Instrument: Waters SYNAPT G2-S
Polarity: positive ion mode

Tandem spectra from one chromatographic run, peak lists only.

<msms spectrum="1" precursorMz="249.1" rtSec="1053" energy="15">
<mz_array>56.9 122.1 136.1 138.0 139.0 170.0 206.0 237.1 249.1</mz_array>
<intensity_array>100 42 26 33 45 23 56 21 21</intensity_array>
</msms>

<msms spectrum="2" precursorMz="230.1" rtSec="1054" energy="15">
<mz_array>56.5 62.0 64.0 77.7 94.6 115.5 120.1 120.8 131.0 142.1 158.0 159.0 161.8 165.7 174.7 178.3 217.0 225.8</mz_array>
<intensity_array>64 58 67 64 61 63 77 100 90 66 93 84 66 99 74 66 69 64</intensity_array>
</msms>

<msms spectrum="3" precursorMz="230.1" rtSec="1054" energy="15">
<mz_array>60.1 69.8 81.0 107.0 108.7 110.1 115.0 116.3 117.0 118.0 129.0 131.0 143.0 159.0 160.0 160.1 192.1 199.1</mz_array>
<intensity_array>59 100 5 7 11 10 5 10 6 8 9 6 6 11 11 8 8 12</intensity_array>
</msms>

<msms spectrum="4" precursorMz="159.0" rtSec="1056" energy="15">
<mz_array>63.0 87.0 87.0 97.0 97.2 99.0 101.0 102.0 113.0 113.0 115.0 116.0 117.0 119.0 119.0 129.0 131.0 159.0</mz_array>
<intensity_array>36 17 24 19 19 38 21 20 24 18 20 21 100 24 17 15 20 46</intensity_array>
</msms>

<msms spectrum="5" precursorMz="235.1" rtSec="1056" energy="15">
<mz_array>79.0 91.1 92.0 119.0 120.9 123.0 130.0 138.9 141.0 147.0 157.0 158.1 164.1 165.0 189.0 197.0 198.1 235.1</mz_array>
<intensity_array>23 18 27 16 13 25 23 100 16 18 67 20 17 30 12 37 15 17</intensity_array>
</msms>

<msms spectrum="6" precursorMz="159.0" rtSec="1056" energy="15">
<mz_array>55.0 69.0 71.1 79.0 85.0 89.0 97.0 103.0 113.0 116.0 117.0 119.0 131.0 131.1 132.0 141.0 142.0 159.0</mz_array>
<intensity_array>31 54 38 39 25 33 100 68 49 29 36 23 34 33 19 28 20 55</intensity_array>
</msms>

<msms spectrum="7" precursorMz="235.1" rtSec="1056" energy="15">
<mz_array>93.1 104.1 115.0 122.0 123.0 133.0 138.9 141.1 149.0 158.3 166.9 176.6 182.0 191.0 195.0 197.0 226.0</mz_array>
<intensity_array>14 7 17 11 19 10 100 22 7 6 13 6 11 13 15 10 8</intensity_array>
</msms>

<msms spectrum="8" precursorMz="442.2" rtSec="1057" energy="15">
<mz_array>53.9 60.7 78.6 80.8 98.4 101.0 120.4 151.7 158.4 159.0 159.4 192.1 195.7 237.5 256.6 285.4 287.0 331.3</mz_array>
<intensity_array>31 17 21 16 17 16 26 18 19 100 17 19 17 19 17 17 19 34</intensity_array>
</msms>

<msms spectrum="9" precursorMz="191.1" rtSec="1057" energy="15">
<mz_array>55.1 76.1 79.0 89.0 103.0 112.7 115.0 117.0 119.0 131.0 133.0 145.0 164.9 174.1 187.2</mz_array>
<intensity_array>36 19 16 15 92 16 19 23 15 100 15 16 15 19 15</intensity_array>
</msms>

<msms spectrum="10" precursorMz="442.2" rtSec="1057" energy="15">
<mz_array>66.0 79.0 83.3 101.0 115.0 116.0 131.0 135.0 159.0 160.0 175.1 177.1 178.1 207.1 256.2 395.6 399.0 422.3</mz_array>
<intensity_array>92 12 12 6 8 11 20 16 100 13 9 35 6 7 7 12 11 6</intensity_array>
</msms>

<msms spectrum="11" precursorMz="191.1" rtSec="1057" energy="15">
<mz_array>57.9 75.0 76.0 77.0 101.0 103.0 106.1 112.1 115.0 119.0 123.1 131.0 133.0 133.0 135.0 138.9 147.0 165.1</mz_array>
<intensity_array>100 58 30 20 48 20 47 47 37 29 17 20 21 27 32 32 19 21</intensity_array>
</msms>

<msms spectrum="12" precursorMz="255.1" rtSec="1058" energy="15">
<mz_array>74.7 75.0 88.5 88.9 100.1 101.1 123.9 136.0 158.3 159.0 170.7 178.5 180.0 185.3 190.2 201.3 202.1 242.3</mz_array>
<intensity_array>33 25 100 31 49 22 24 23 28 34 34 24 31 26 24 32 23 22</intensity_array>
</msms>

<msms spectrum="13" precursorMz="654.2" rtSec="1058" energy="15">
<mz_array>54.5 83.8 85.7 86.0 86.1 86.1 159.0 177.1 346.6 403.9 444.9 448.6 473.6 478.3 546.1 547.9 589.4 636.4</mz_array>
<intensity_array>100 13 42 49 13 31 97 23 14 45 12 17 23 15 19 20 15 14</intensity_array>
</msms>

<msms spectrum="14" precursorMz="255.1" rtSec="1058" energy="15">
<mz_array>93.0 100.1 118.1 123.0 124.1 134.0 139.0 157.0 178.0 195.0 197.0 198.2 199.0 201.1 202.1 227.1 238.1 239.1</mz_array>
<intensity_array>13 34 20 18 15 14 100 19 19 15 25 17 16 16 15 13 19 37</intensity_array>
</msms>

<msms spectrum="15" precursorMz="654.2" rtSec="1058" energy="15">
<mz_array>67.9 79.0 131.4 133.0 135.0 159.0 160.0 177.1 215.7 236.1 311.3 345.1 364.2 463.1 463.7 569.4 585.4 610.6</mz_array>
<intensity_array>34 34 55 44 60 100 44 49 35 66 25 28 35 52 32 35 27 25</intensity_array>
</msms>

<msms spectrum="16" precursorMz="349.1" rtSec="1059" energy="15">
<mz_array>51.5 64.1 76.1 77.7 79.0 93.4 123.0 128.7 138.9 184.2 191.0 201.0 219.0 226.3 260.4 261.0 272.5 285.1</mz_array>
<intensity_array>49 48 22 51 31 25 49 23 100 51 44 30 31 30 26 38 25 26</intensity_array>
</msms>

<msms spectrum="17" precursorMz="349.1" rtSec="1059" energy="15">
<mz_array>80.1 81.1 87.9 123.0 137.0 138.9 141.0 147.0 157.7 165.0 167.0 189.0 191.0 192.0 194.1 201.0 219.0 261.1</mz_array>
<intensity_array>20 36 19 57 21 100 61 23 17 34 17 17 39 18 17 24 42 62</intensity_array>
</msms>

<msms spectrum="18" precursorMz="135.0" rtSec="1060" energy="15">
<mz_array>61.2 61.5 79.0 109.1</mz_array>
<intensity_array>86 67 42 100</intensity_array>
</msms>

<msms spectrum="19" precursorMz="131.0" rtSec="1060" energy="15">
<mz_array>51.4 60.3 88.1 92.9 93.0 105.0 131.0 131.0</mz_array>
<intensity_array>21 22 21 21 100 29 59 38</intensity_array>
</msms>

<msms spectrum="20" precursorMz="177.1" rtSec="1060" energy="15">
<mz_array>61.0 63.0 79.0 79.0 87.0 103.0 105.0 111.0 117.0 127.0 129.0 131.0 135.0 141.0 159.0 159.0 159.4 160.0</mz_array>
<intensity_array>31 22 40 44 20 33 45 16 85 19 27 23 27 18 100 71 25 25</intensity_array>
</msms>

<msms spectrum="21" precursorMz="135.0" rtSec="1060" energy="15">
<mz_array>79.0 101.1 105.2 107.0</mz_array>
<intensity_array>42 48 45 100</intensity_array>
</msms>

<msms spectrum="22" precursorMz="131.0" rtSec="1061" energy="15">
<mz_array>118.0 123.0</mz_array>
<intensity_array>51 100</intensity_array>
</msms>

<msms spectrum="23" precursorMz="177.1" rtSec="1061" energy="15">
<mz_array>63.0 79.0 80.0 87.0 101.0 103.0 105.0 105.0 113.0 117.0 118.0 124.0 129.0 133.2 135.3 147.0 159.0 160.0</mz_array>
<intensity_array>29 27 22 20 18 35 16 31 28 62 32 32 16 27 14 21 100 28</intensity_array>
</msms>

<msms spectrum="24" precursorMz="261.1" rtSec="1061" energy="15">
<mz_array>53.8 55.5 64.0 64.6 90.6 97.2 97.9 102.9 121.3 129.6 134.6 151.1 152.9 186.7 222.4 235.6 237.5 242.2</mz_array>
<intensity_array>100 46 85 56 50 59 46 46 54 99 54 52 55 45 44 48 52 53</intensity_array>
</msms>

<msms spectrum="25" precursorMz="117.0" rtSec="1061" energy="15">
<mz_array>53.2 58.0 62.1 62.2 62.4 64.9 67.8 73.8 109.6</mz_array>
<intensity_array>6 11 70 39 7 16 5 100 6</intensity_array>
</msms>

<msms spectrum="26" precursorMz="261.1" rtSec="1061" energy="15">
<mz_array>66.7 67.1 79.0 108.8 121.2 123.0 127.0 135.0 138.9 140.9 147.0 163.0 165.1 173.0 178.0 178.0 183.0 245.1</mz_array>
<intensity_array>23 33 24 19 14 48 35 20 100 21 20 28 22 19 24 18 27 16</intensity_array>
</msms>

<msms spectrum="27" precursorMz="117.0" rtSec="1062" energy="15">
<mz_array>50.1 64.3</mz_array>
<intensity_array>100 43</intensity_array>
</msms>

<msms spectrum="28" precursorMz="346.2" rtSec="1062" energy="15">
<mz_array>64.4 81.6 107.9 123.0 124.0 137.1 138.9 141.0 165.2 181.2 191.0 201.0 219.0 261.1 287.2 333.7 346.2 346.2</mz_array>
<intensity_array>29 24 20 22 32 18 42 20 71 20 19 20 27 37 18 53 70 100</intensity_array>
</msms>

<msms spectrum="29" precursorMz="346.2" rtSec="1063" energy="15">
<mz_array>57.2 123.0 137.0 137.1 138.9 151.1 157.0 163.0 189.2 191.0 201.0 219.0 226.2 261.1 268.6 311.8 329.2 346.2</mz_array>
<intensity_array>100 23 11 12 49 20 15 15 22 36 24 20 12 37 44 22 11 92</intensity_array>
</msms>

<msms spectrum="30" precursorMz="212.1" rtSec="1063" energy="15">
<mz_array>53.5 57.1 58.9 69.6 69.9 84.1 92.9 102.1 102.8 138.6 145.4 149.5 159.9 185.1 188.6 191.9 205.7 205.7</mz_array>
<intensity_array>33 34 35 41 31 44 40 69 75 31 83 30 100 33 32 31 35 33</intensity_array>
</msms>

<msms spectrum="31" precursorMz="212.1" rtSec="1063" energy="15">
<mz_array>51.8 79.0 83.1 89.9 97.1 101.1 120.0 126.1 127.4 138.9 140.3 147.0 150.0 159.2 176.1 185.1 197.1 212.2</mz_array>
<intensity_array>6 8 9 100 5 5 6 9 8 10 5 5 5 5 8 8 7 5</intensity_array>
</msms>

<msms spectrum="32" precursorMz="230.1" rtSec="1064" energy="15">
<mz_array>62.1 64.3 64.4 66.1 76.2 80.5 110.5 116.6 138.2 140.4 141.4 141.4 163.2 165.4 183.8 197.2 198.9 213.8</mz_array>
<intensity_array>58 76 40 85 80 43 56 46 42 45 45 56 69 46 100 60 42 41</intensity_array>
</msms>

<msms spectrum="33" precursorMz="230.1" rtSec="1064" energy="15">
<mz_array>55.5 57.2 75.1 81.0 103.0 117.0 124.3 126.4 131.1 139.0 142.4 147.1 149.2 153.0 171.1 177.0 212.1 224.9</mz_array>
<intensity_array>26 27 22 38 22 31 27 100 19 27 23 67 32 19 33 19 35 52</intensity_array>
</msms>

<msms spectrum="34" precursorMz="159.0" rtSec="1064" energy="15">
<mz_array>52.3 52.7 52.9 53.1 54.4 55.7 73.9 84.0 87.0 91.1 95.6 101.7 112.5 112.6 118.7 125.5 140.1 156.2</mz_array>
<intensity_array>55 98 100 59 56 62 73 55 70 60 68 55 70 57 81 71 58 63</intensity_array>
</msms>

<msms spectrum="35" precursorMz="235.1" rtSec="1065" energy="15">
<mz_array>70.5 76.9 76.9 105.9 120.9 135.0 138.9 139.2 139.9 157.0 157.2 159.0 163.0 172.7 179.0 207.7 219.0 235.1</mz_array>
<intensity_array>6 7 37 6 7 8 100 8 9 14 10 8 10 8 19 14 6 6</intensity_array>
</msms>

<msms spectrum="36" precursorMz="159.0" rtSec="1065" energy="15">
<mz_array>78.0 85.0 87.0 87.0 97.0 101.0 102.0 103.0 106.4 111.0 117.0 117.0 129.0 129.0 130.0 142.1 148.0 159.0</mz_array>
<intensity_array>44 75 100 37 37 38 43 56 82 85 69 26 26 44 31 50 33 69</intensity_array>
</msms>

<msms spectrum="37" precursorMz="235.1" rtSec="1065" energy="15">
<mz_array>79.0 79.0 107.0 120.9 122.1 138.0 139.0 139.1 141.0 151.1 158.0 160.0 165.0 177.1 178.1 195.2 235.1 235.2</mz_array>
<intensity_array>20 9 8 14 32 12 100 9 10 8 12 39 13 19 17 18 8 10</intensity_array>
</msms>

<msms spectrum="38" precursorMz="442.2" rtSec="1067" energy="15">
<mz_array>62.9 79.1 116.3 123.4 153.6 159.0 160.0 221.2 240.6 240.7 272.0 278.1 284.1 309.3 318.3 333.5 360.2 435.3</mz_array>
<intensity_array>40 22 21 21 18 100 18 25 17 25 25 26 24 20 21 17 23 22</intensity_array>
</msms>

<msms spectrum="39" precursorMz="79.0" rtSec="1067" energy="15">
<mz_array>59.2</mz_array>
<intensity_array>100</intensity_array>
</msms>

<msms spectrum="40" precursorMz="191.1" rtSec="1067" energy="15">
<mz_array>63.0 78.0 93.0 99.1 100.5 103.0 117.0 132.1 133.0 139.1 141.0 158.0 159.0 162.0</mz_array>
<intensity_array>28 22 20 40 19 32 32 17 44 30 100 35 24 36</intensity_array>
</msms>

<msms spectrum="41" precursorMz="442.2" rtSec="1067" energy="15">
<mz_array>79.0 89.0 115.0 115.0 117.0 131.0 135.0 141.0 142.0 155.1 159.0 159.4 160.0 206.8 225.4 233.1 233.2 317.2</mz_array>
<intensity_array>7 6 5 8 9 9 9 9 8 5 100 5 12 5 4 9 5 5</intensity_array>
</msms>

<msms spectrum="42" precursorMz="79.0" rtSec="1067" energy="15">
<mz_array>78.9</mz_array>
<intensity_array>100</intensity_array>
</msms>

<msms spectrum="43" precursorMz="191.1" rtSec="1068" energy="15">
<mz_array>52.1 57.8 63.0 79.0 103.0 104.3 115.0 117.0 119.0 127.0 130.0 133.0 133.0 135.0 149.1 152.1 152.5 191.1</mz_array>
<intensity_array>26 16 16 27 19 16 100 16 16 33 30 20 80 30 28 26 27 21</intensity_array>
</msms>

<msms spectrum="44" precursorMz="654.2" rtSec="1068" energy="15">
<mz_array>63.2 63.5 83.8 89.8 96.0 100.8 120.3 146.9 159.0 169.6 177.1 184.1 195.2 221.2 286.9 407.3 577.1 650.4</mz_array>
<intensity_array>37 63 60 42 41 59 39 54 100 47 67 51 52 50 48 48 39 42</intensity_array>
</msms>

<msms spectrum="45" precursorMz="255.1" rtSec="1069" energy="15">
<mz_array>83.1 87.1 115.0 115.1 116.1 138.9 157.0 160.0 177.1 179.0 181.0 187.5 195.0 202.1 216.1 238.1 238.7 241.1</mz_array>
<intensity_array>25 16 20 24 14 100 72 21 18 15 17 16 45 66 18 40 20 25</intensity_array>
</msms>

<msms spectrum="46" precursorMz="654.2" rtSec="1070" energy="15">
<mz_array>79.0 123.1 131.0 135.0 159.0 160.0 177.1 223.6 301.7 315.0 355.2 395.4 456.3 526.7 578.2 594.5 636.6 637.3</mz_array>
<intensity_array>7 8 12 10 100 18 33 9 11 9 6 13 9 7 7 6 7 7</intensity_array>
</msms>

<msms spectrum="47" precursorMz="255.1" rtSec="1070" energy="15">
<mz_array>79.0 81.4 100.1 120.9 131.0 137.4 138.9 141.9 142.8 147.0 149.0 157.0 160.0 165.9 166.0 202.1 209.1 238.1</mz_array>
<intensity_array>42 23 35 23 23 18 100 21 13 13 14 32 20 17 30 13 15 37</intensity_array>
</msms>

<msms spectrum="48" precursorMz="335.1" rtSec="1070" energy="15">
<mz_array>70.8 79.0 123.0 138.9 139.9 140.9 141.0 157.0 159.0 163.0 165.0 191.0 195.0 201.0 203.0 219.0 261.1 321.1</mz_array>
<intensity_array>6 7 29 100 10 5 9 20 13 18 16 13 12 17 6 34 23 6</intensity_array>
</msms>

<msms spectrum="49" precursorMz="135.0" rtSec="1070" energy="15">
<mz_array>50.4 59.8 60.8 60.8 63.0 74.4 82.6 121.1</mz_array>
<intensity_array>18 4 100 3 8 59 5 4</intensity_array>
</msms>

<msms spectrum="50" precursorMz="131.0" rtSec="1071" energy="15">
<mz_array>79.0 85.0 97.0 103.1 105.0 111.6 113.0</mz_array>
<intensity_array>37 27 38 28 52 100 27</intensity_array>
</msms>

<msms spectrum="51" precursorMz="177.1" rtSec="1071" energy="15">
<mz_array>63.0 64.0 79.0 89.0 99.0 103.0 104.9 105.0 113.0 114.5 117.0 121.1 133.1 135.0 141.0 159.0 159.0 160.0</mz_array>
<intensity_array>65 21 54 23 21 79 30 71 29 23 100 20 30 20 46 37 92 33</intensity_array>
</msms>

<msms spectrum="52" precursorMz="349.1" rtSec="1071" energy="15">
<mz_array>79.1 111.1 123.0 138.9 139.9 157.0 163.0 164.1 165.0 189.0 191.0 199.0 201.0 203.0 219.0 261.1 263.0 265.1</mz_array>
<intensity_array>9 10 30 100 12 24 36 8 15 14 34 8 23 12 55 42 10 11</intensity_array>
</msms>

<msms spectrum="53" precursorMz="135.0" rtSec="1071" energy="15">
<mz_array>64.0 105.0 112.9 135.0</mz_array>
<intensity_array>100 60 63 83</intensity_array>
</msms>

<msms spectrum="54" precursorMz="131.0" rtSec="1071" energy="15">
<mz_array>63.0 105.0 117.0 118.9</mz_array>
<intensity_array>100 84 80 79</intensity_array>
</msms>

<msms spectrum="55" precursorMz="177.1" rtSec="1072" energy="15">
<mz_array>63.0 79.0 79.0 79.1 85.0 87.0 87.0 101.0 107.0 113.0 114.0 115.0 135.0 137.3 141.0 159.0 161.4 168.0</mz_array>
<intensity_array>25 43 18 13 16 26 21 24 17 58 17 34 27 18 18 100 19 13</intensity_array>
</msms>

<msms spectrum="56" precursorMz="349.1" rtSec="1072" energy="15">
<mz_array>79.1 106.1 113.0 123.0 135.0 138.9 141.0 157.0 163.0 164.0 179.0 181.0 185.0 193.0 201.0 219.0 220.0 261.1</mz_array>
<intensity_array>24 19 13 96 14 100 18 21 39 27 20 13 15 17 31 90 15 77</intensity_array>
</msms>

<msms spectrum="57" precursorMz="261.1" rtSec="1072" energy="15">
<mz_array>65.9 69.7 71.1 96.6 123.0 123.3 125.9 126.0 133.0 163.9 167.4 176.1 176.2 186.4 205.8 241.9 253.5 259.4</mz_array>
<intensity_array>26 32 33 31 37 31 36 100 28 28 29 51 39 28 26 27 28 30</intensity_array>
</msms>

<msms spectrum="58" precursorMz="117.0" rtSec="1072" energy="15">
<mz_array>54.7 64.0 75.8 76.2 76.4 76.6 91.8 100.9</mz_array>
<intensity_array>28 42 10 5 100 55 7 7</intensity_array>
</msms>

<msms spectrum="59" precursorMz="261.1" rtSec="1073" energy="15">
<mz_array>80.0 84.1 123.0 124.0 132.1 133.0 135.0 138.1 138.9 141.0 148.1 163.0 174.3 178.0 181.0 221.1 228.1 249.4</mz_array>
<intensity_array>100 55 73 46 77 44 47 42 74 40 44 61 45 74 40 58 52 47</intensity_array>
</msms>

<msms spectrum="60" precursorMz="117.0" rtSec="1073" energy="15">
<mz_array>86.7</mz_array>
<intensity_array>100</intensity_array>
</msms>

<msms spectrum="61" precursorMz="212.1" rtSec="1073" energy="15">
<mz_array>50.2 50.4 57.1 58.5 61.6 63.5 68.5 85.0 96.2 97.7 104.0 116.6 121.1 170.1 176.1 176.8 192.0 212.2</mz_array>
<intensity_array>76 55 75 66 43 49 45 65 95 48 49 57 100 44 52 69 43 44</intensity_array>
</msms>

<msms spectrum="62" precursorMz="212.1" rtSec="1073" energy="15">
<mz_array>79.0 88.1 93.1 97.0 97.1 103.0 107.2 119.0 126.1 132.1 143.7 154.9 158.1 170.1 170.1 176.1 177.7 182.1</mz_array>
<intensity_array>14 6 5 8 6 21 100 6 12 10 14 9 9 12 11 6 15 8</intensity_array>
</msms>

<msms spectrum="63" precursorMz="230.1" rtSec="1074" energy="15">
<mz_array>55.7 56.6 62.1 62.8 66.1 67.2 75.8 80.2 82.6 83.5 134.9 139.0 157.3 157.9 169.4 187.8 212.7 215.6</mz_array>
<intensity_array>58 82 33 32 34 36 34 33 61 100 31 42 30 37 30 68 39 39</intensity_array>
</msms>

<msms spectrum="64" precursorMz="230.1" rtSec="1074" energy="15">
<mz_array>54.4 60.3 61.8 97.8 104.0 108.3 133.0 135.0 144.0 159.0 165.2 182.1 183.0 200.1 201.9 215.0 224.2 230.1</mz_array>
<intensity_array>16 7 100 10 21 9 8 28 8 17 11 11 8 9 9 8 8 8</intensity_array>
</msms>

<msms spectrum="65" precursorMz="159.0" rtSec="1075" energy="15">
<mz_array>54.4 67.0 67.0 73.4 74.9 78.5 79.5 82.9 88.3 91.6 93.7 99.9 109.2 113.6 117.0 117.0 122.1 153.4</mz_array>
<intensity_array>30 29 41 31 34 36 36 35 35 44 31 31 37 38 100 29 39 29</intensity_array>
</msms>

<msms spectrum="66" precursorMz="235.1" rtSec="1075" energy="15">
<mz_array>73.8 95.1 97.0 106.1 128.6 138.9 139.0 157.0 159.4 160.6 165.0 166.0 168.1 177.0 193.7 195.0 230.8 235.0</mz_array>
<intensity_array>7 11 10 12 19 100 7 15 10 9 15 8 15 8 14 20 10 7</intensity_array>
</msms>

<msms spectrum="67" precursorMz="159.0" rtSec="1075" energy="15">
<mz_array>55.1 56.5 57.9 61.7 85.0 87.0 88.1 88.3 89.0 97.0 103.0 113.0 115.0 117.0 119.0 129.0 159.0 159.3</mz_array>
<intensity_array>100 57 67 64 54 67 66 33 32 46 44 96 52 77 34 39 42 33</intensity_array>
</msms>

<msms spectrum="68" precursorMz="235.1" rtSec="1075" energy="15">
<mz_array>84.7 138.9 139.9 144.1 149.0 150.1 157.0 157.0 158.0 159.0 165.1 184.0 192.0 195.0 195.0 219.0 233.5 235.0</mz_array>
<intensity_array>40 100 20 25 16 21 29 34 18 66 24 29 16 25 37 37 15 16</intensity_array>
</msms>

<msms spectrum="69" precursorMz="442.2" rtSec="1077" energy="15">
<mz_array>53.4 57.2 62.4 65.4 67.8 68.3 77.2 89.2 92.5 96.8 116.3 122.1 128.5 129.0 159.0 209.0 272.8 442.2</mz_array>
<intensity_array>19 20 19 22 18 19 24 18 18 22 24 21 20 19 100 21 20 34</intensity_array>
</msms>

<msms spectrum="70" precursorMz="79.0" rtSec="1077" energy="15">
<mz_array>53.7 70.8 70.9 71.0 71.2 72.8</mz_array>
<intensity_array>8 22 25 100 12 7</intensity_array>
</msms>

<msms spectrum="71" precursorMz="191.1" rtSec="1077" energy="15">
<mz_array>57.9 77.0 89.4 93.0 101.5 103.0 103.0 110.2 111.0 113.0 113.0 117.0 118.0 120.1 131.0 134.0 139.0 164.1</mz_array>
<intensity_array>43 34 51 34 51 23 100 31 46 29 34 52 23 30 77 51 82 25</intensity_array>
</msms>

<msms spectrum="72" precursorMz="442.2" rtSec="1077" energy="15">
<mz_array>55.0 79.0 103.0 115.0 131.0 132.0 135.0 135.0 159.0 159.2 160.0 160.0 161.0 162.0 177.1 237.1 253.4 353.2</mz_array>
<intensity_array>6 8 6 11 10 9 23 7 100 6 8 9 8 9 15 7 11 6</intensity_array>
</msms>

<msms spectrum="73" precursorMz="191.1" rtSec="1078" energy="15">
<mz_array>51.7 58.0 66.7 75.5 77.0 79.0 103.0 115.0 118.0 119.2 125.1 132.1 132.8 133.0 134.8 141.0 147.0 163.1</mz_array>
<intensity_array>66 49 25 66 73 71 24 54 34 54 47 47 25 100 27 73 32 25</intensity_array>
</msms>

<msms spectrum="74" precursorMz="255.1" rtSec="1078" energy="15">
<mz_array>60.4 60.9 73.4 82.0 104.0 110.8 120.2 124.6 138.9 150.3 157.0 159.6 186.3 187.2 195.0 217.8 235.9 244.6</mz_array>
<intensity_array>28 30 46 25 24 29 32 29 100 24 37 30 32 29 26 36 25 24</intensity_array>
</msms>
